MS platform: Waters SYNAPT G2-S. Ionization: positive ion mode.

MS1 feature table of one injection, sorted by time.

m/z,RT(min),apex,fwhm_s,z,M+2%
301.149,7.96,6.6e2,11,-,-
541.261,7.96,5.9e2,23,-,-
325.138,7.96,4.6e2,15,-,-
144.065,7.98,2.5e3,5,-,-
288.144,7.98,2.5e3,19,-,-
404.057,7.98,1.8e3,4,-,-
178.050,7.98,1.3e3,6,-,-
420.031,7.98,1.2e3,5,1,-
201.066,7.98,7.8e2,6,-,-
188.034,7.98,7.6e2,6,-,-
315.155,7.98,7.4e2,11,-,-
240.085,7.98,6.6e2,5,-,-
194.045,7.98,5.2e2,24,-,-
132.045,7.98,4.7e2,4,-,-
197.044,7.98,4.7e2,9,-,-
224.054,7.98,4.6e2,4,-,-
226.068,8.00,2.0e3,5,1,-
160.039,8.00,1.1e3,5,-,-
167.034,8.00,7.0e2,6,-,-
256.094,8.00,6.0e2,23,-,-
542.259,8.00,5.7e2,12,-,-
486.197,8.00,4.9e2,4,-,-
140.070,8.00,4.6e2,20,-,-
273.075,8.02,2.2e3,15,1,-
290.086,8.02,1.7e3,7,1,-
344.133,8.02,1.7e3,9,1,-
151.075,8.02,1.5e3,8,1,-
155.081,8.02,1.4e3,23,-,-
212.102,8.02,1.2e3,6,-,-
449.107,8.02,1.1e3,16,1,-
425.238,8.02,9.0e2,5,-,-
348.088,8.02,7.5e2,6,-,-
250.154,8.02,7.1e2,14,-,-
365.139,8.02,6.3e2,11,-,-
308.097,8.02,5.9e2,6,-,-
364.063,8.02,5.1e2,14,-,-
259.092,8.03,2.1e3,9,-,-
568.271,8.03,1.6e3,15,1,-
211.071,8.03,1.6e3,21,-,-
168.101,8.03,1.6e3,8,-,-
312.155,8.03,1.5e3,9,-,-
265.084,8.03,1.4e3,6,-,-
440.212,8.03,1.0e3,25,1,-
431.248,8.03,9.2e2,5,-,-
303.165,8.03,6.6e2,8,-,-
109.076,8.03,5.8e2,16,-,-
598.280,8.03,5.0e2,22,1,-
116.070,8.05,1.7e3,41,-,-
176.091,8.05,1.6e3,6,-,-
227.102,8.05,8.4e2,29,-,-
277.102,8.05,7.7e2,10,-,-
270.104,8.05,6.3e2,10,-,-
287.123,8.05,6.0e2,9,-,-
408.177,8.05,5.8e2,14,-,-
385.148,8.05,4.8e2,18,-,-
107.049,8.05,4.7e2,14,-,-
300.154,8.07,1.1e3,17,-,-
231.068,8.07,1.0e3,7,-,-
197.139,8.07,7.4e2,6,-,-
288.082,8.07,7.3e2,17,-,-
153.066,8.07,5.4e2,6,-,-
238.038,8.10,9.4e2,5,-,-
270.100,8.10,8.4e2,20,-,-
226.120,8.10,6.9e2,4,-,-
192.033,8.10,6.8e2,9,-,-
213.087,8.11,1.6e3,19,-,-
126.022,8.11,9.3e2,14,-,-
278.149,8.11,8.6e2,6,-,-
102.055,8.11,6.6e2,11,-,-
798.461,8.11,6.1e2,6,2,-
255.084,8.13,1.2e3,6,-,-
274.059,8.13,1.0e3,14,-,-
210.037,8.13,5.4e2,5,-,-
336.105,8.13,5.3e2,20,-,-
176.074,8.13,5.1e2,10,-,-
213.076,8.15,1.3e3,6,-,-
171.076,8.15,9.1e2,30,-,-
124.039,8.15,7.9e2,7,-,-
170.044,8.15,5.3e2,5,-,-
612.181,8.15,5.2e2,82,-,-
354.128,8.15,5.0e2,5,-,-
302.134,8.16,1.5e3,20,-,-
408.180,8.16,1.0e3,5,1,-
542.256,8.16,9.0e2,8,-,-
301.150,8.16,6.4e2,10,-,-
323.128,8.16,6.2e2,8,-,-
148.060,8.16,5.6e2,11,-,-
231.084,8.16,5.0e2,7,-,-
467.249,8.16,4.8e2,7,-,-
147.113,8.16,4.7e2,63,-,-
253.080,8.16,4.6e2,8,-,-
241.049,8.18,2.5e3,6,-,-
261.144,8.18,1.0e3,6,-,-
195.043,8.18,8.8e2,6,-,-
204.134,8.18,8.4e2,7,-,-
247.129,8.18,7.1e2,5,-,-
441.245,8.18,6.4e2,4,-,-
141.102,8.18,6.3e2,11,-,-
194.117,8.18,6.0e2,9,-,-
320.144,8.18,4.9e2,19,-,-
